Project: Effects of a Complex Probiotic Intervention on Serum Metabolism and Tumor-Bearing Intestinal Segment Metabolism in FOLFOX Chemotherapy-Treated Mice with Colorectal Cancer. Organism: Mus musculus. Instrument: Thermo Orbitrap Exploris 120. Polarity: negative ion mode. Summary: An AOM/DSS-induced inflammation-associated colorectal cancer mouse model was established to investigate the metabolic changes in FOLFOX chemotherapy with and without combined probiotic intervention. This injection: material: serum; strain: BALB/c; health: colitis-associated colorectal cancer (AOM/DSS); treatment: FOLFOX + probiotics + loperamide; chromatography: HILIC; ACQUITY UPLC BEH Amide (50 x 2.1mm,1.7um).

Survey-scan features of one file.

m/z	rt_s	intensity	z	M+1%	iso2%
317.147	158	1.5e5	-	-	-
263.057	158	1.5e5	-	-	-
228.063	158	1.5e5	-	-	-
316.116	158	1.5e5	-	-	-
208.118	158	1.3e5	-	-	-
156.066	158	1.2e5	-	-	-
220.082	158	1.2e5	-	-	-
131.084	158	1.2e5	-	-	-
215.108	158	1.1e5	-	-	-
299.136	158	1.1e5	-	-	-
225.108	158	1.1e5	-	-	-
337.093	158	1.0e5	-	-	-
359.148	158	1.0e5	-	-	-
262.092	158	1.0e5	-	-	-
408.130	158	8.8e4	-	-	-
85.029	158	8.7e4	-	-	-
291.094	158	8.5e4	-	-	-
288.060	158	8.2e4	-	-	-
215.064	158	7.9e4	-	-	-
159.029	158	6.4e4	-	-	-
204.079	158	5.9e4	-	-	-
241.037	158	5.6e4	-	-	-
253.056	158	4.8e4	-	-	-
382.134	158	4.8e4	-	-	-
170.079	158	4.7e4	-	-	-
140.035	158	4.7e4	-	-	-
217.061	158	4.5e4	-	-	-
163.024	158	4.5e4	-	-	-
132.099	158	4.5e4	-	-	-
105.019	158	4.3e4	-	-	-
481.235	158	4.3e4	-	-	-
340.160	158	3.8e4	-	-	-
123.020	158	3.1e4	-	-	-
99.021	158	3.1e4	-	-	-
310.150	158	1.1e6	1	16	-
366.108	158	8.8e5	-	-	-
87.020	158	4.2e5	-	-	-
113.024	158	3.0e5	-	-	-
313.168	158	2.5e5	-	-	-
269.087	158	2.2e5	-	-	-
177.040	158	2.1e5	-	-	-
87.008	158	2.0e5	-	-	-
288.962	158	1.9e5	-	-	-
342.118	158	1.8e5	-	-	-
333.058	158	1.7e5	-	-	-
365.088	158	1.7e5	-	-	-
71.014	158	1.6e5	-	-	-
191.019	158	1.6e5	-	-	-
359.118	158	1.2e5	-	-	-
112.040	158	1.1e5	-	-	-
234.998	158	9.4e4	-	-	-
338.145	158	8.4e4	-	-	-
264.071	158	8.3e4	-	-	-
237.973	158	5.5e4	-	-	-
113.035	158	5.2e4	-	-	-
363.069	158	5.1e4	-	-	-
297.082	158	4.0e4	-	-	-
247.062	158	3.9e4	-	-	-
188.082	159	9.1e5	1	11	-
117.019	159	4.1e5	-	-	-
209.066	159	2.9e5	-	-	-
286.964	159	2.8e5	-	-	-
200.092	159	2.4e5	-	-	-
374.144	159	2.0e5	-	-	-
247.165	159	1.8e5	-	-	-
102.056	159	1.6e5	-	-	-
154.036	159	1.3e5	-	-	-
207.077	159	1.2e5	-	-	-
165.033	159	1.1e5	-	-	-
173.048	159	9.6e4	-	-	-
281.150	159	9.5e4	-	-	-
185.012	159	9.4e4	-	-	-
190.050	159	9.1e4	-	-	-
302.105	159	8.9e4	-	-	-
410.146	159	7.4e4	-	-	-
205.052	159	6.1e4	-	-	-
195.050	159	6.0e4	-	-	-
290.960	159	5.1e4	-	-	-
165.040	159	4.0e4	-	-	-
72.993	159	3.8e4	-	-	-
191.055	159	3.6e4	-	-	-
172.040	159	3.6e4	-	-	-
155.020	159	3.4e4	-	-	-
352.212	159	2.9e4	-	-	-
176.092	160	1.5e6	1	8	-
283.029	160	4.9e5	-	-	-
398.165	160	3.2e5	-	-	-
277.073	160	3.1e5	-	-	-
193.035	160	3.0e5	-	-	-
169.061	160	2.6e5	-	-	-
457.235	160	1.4e5	-	-	-
267.082	160	1.3e5	-	-	-
325.076	160	1.2e5	-	-	-
282.032	160	1.2e5	-	-	-
199.058	160	1.1e5	-	-	-
428.176	160	9.9e4	-	-	-
281.013	160	8.8e4	-	-	-
325.160	160	8.7e4	-	-	-
276.077	160	8.0e4	1	30	-
387.140	160	5.9e4	-	-	-
335.078	160	5.8e4	-	-	-
154.062	160	5.6e4	-	-	-
145.098	160	5.3e4	-	-	-
390.293	160	4.1e4	-	-	-
236.991	160	2.7e4	-	-	-
635.282	160	1.4e6	1	33	-
397.114	160	5.1e5	1	15	-
252.062	160	3.0e5	-	-	-
128.071	160	1.8e5	-	-	-
281.098	160	1.7e5	-	-	-
336.134	160	1.3e5	-	-	-
396.118	160	1.3e5	-	-	-
313.039	160	9.6e4	-	-	-
473.238	160	6.5e4	-	-	-
102.019	160	6.0e4	-	-	-
324.092	160	5.8e4	-	-	-
210.016	160	5.8e4	-	-	-
322.076	160	4.8e4	-	-	-
172.957	160	4.7e4	-	-	-
186.076	160	4.4e4	-	-	-
223.797	160	3.9e4	-	-	-
207.050	160	3.6e4	-	-	-
146.045	161	6.5e5	-	-	-
303.071	161	1.9e5	-	-	-
219.977	161	8.7e4	-	-	-
251.078	161	7.1e4	-	-	-
136.863	161	5.3e4	-	-	-
240.035	161	3.6e4	-	-	-
146.965	162	1.2e6	-	-	-
245.042	162	2.9e5	-	-	-
247.039	162	1.2e5	-	-	-
354.102	162	4.4e4	-	-	-
316.061	162	3.6e4	-	-	-
217.107	162	2.8e4	-	-	-
272.061	162	1.2e6	1	8	-
325.088	162	6.9e5	1	12	-
203.045	162	4.3e5	1	11	-
181.047	162	8.6e4	-	-	-
266.041	162	6.6e4	-	-	-
162.939	162	6.4e4	-	-	-
229.007	162	6.0e4	-	-	-
311.222	162	4.4e4	-	-	-
255.046	162	3.5e4	-	-	-
222.951	162	2.9e4	-	-	-
139.026	163	4.1e5	-	-	-
299.072	163	3.8e5	1	8	-
433.235	163	3.3e5	1	24	-
171.040	163	8.5e4	-	-	-
370.078	163	8.5e4	-	-	-
289.079	163	5.5e4	-	-	-
409.235	163	5.0e4	-	-	-
254.014	163	4.9e4	-	-	-
330.030	163	4.8e4	-	-	-
244.043	163	4.8e4	-	-	-
240.098	163	3.3e4	-	-	-
226.074	163	3.2e4	-	-	-
209.948	164	1.2e6	1	11	12
229.144	164	1.6e5	-	-	-
134.894	164	1.2e5	-	-	-
313.055	164	9.7e4	-	-	-
131.084	164	8.3e4	-	-	-
283.163	164	6.5e4	-	-	-
225.926	164	5.7e4	-	-	-
224.004	164	3.7e4	-	-	-
356.170	164	2.8e4	-	-	-
267.009	164	7.0e5	1	6	-
468.169	164	2.0e5	-	-	-
689.163	164	5.6e4	-	-	-
204.013	164	5.4e4	-	-	-
176.056	164	5.4e4	-	-	-
392.105	164	4.0e4	-	-	-
285.170	164	3.4e4	-	-	-
194.905	164	3.1e4	-	-	-
351.986	164	2.9e4	-	-	-
387.052	165	1.9e6	1	10	-
403.026	165	9.3e5	1	12	10
608.046	165	7.7e5	1	20	-
592.072	165	6.8e5	1	20	-
116.035	165	6.2e5	-	-	-
472.029	165	3.9e5	-	-	-
488.003	165	3.8e5	-	-	-
813.067	165	1.9e5	-	-	-
624.020	165	1.8e5	-	-	-
365.070	165	1.5e5	-	-	-
282.982	165	1.4e5	-	-	-
673.190	165	1.3e5	-	-	-
797.093	165	1.2e5	-	-	-
503.977	165	1.1e5	-	-	-
463.038	165	1.1e5	-	-	-
829.041	165	1.1e5	-	-	-
74.024	165	8.0e4	-	-	-
425.008	165	7.0e4	-	-	-
485.029	165	6.5e4	-	-	-
419.115	165	6.0e4	-	-	-
445.131	165	5.5e4	-	-	-
411.093	165	5.4e4	-	-	-
460.984	165	5.3e4	-	-	-
368.123	166	1.0e6	-	-	-
244.066	166	9.2e5	1	8	-
277.072	166	5.2e5	1	10	-
